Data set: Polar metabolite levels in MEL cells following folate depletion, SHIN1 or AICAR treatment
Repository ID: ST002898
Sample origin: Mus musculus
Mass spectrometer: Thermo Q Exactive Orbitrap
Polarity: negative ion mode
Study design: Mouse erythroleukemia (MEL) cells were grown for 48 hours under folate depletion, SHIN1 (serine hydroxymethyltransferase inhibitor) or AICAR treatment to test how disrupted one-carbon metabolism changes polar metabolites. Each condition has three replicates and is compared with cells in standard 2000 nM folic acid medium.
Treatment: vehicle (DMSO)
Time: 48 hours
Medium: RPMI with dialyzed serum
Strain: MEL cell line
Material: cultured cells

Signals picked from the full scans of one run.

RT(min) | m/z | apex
16.46 | 90.971 | 2.4e5
16.54 | 105.019 | 7.8e5
16.54 | 75.009 | 3.5e5
16.59 | 100.986 | 4.0e5
16.66 | 75.009 | 3.3e5
16.69 | 313.931 | 2.1e5
16.69 | 90.971 | 2.1e5
16.69 | 95.980 | 1.9e5
16.71 | 89.024 | 3.2e5
16.71 | 250.947 | 1.3e5
16.74 | 144.975 | 6.9e4
16.76 | 75.009 | 3.5e5
16.76 | 95.980 | 1.8e5
16.84 | 128.035 | 3.5e5
16.96 | 75.009 | 3.5e5
16.99 | 89.024 | 3.0e5
16.99 | 154.960 | 8.4e4
17.04 | 172.970 | 1.6e5
17.06 | 95.980 | 1.8e5
17.09 | 254.919 | 7.1e4
17.16 | 75.009 | 3.2e5
17.21 | 146.966 | 1.4e5
17.26 | 75.009 | 3.5e5
17.26 | 90.971 | 2.0e5
17.26 | 140.978 | 1.4e5
17.29 | 89.024 | 2.9e5
17.36 | 122.967 | 3.2e5
17.39 | 146.966 | 3.8e5
17.39 | 95.980 | 1.8e5
17.39 | 96.977 | 1.2e5
17.44 | 94.993 | 3.8e5
17.46 | 128.035 | 3.4e5
17.54 | 75.009 | 3.7e5
17.54 | 76.970 | 2.4e5
17.54 | 101.981 | 9.5e4
17.56 | 99.009 | 3.0e5
17.59 | 117.019 | 2.2e5
17.61 | 156.943 | 1.9e5
17.61 | 180.958 | 1.2e5
17.61 | 134.985 | 1.1e5
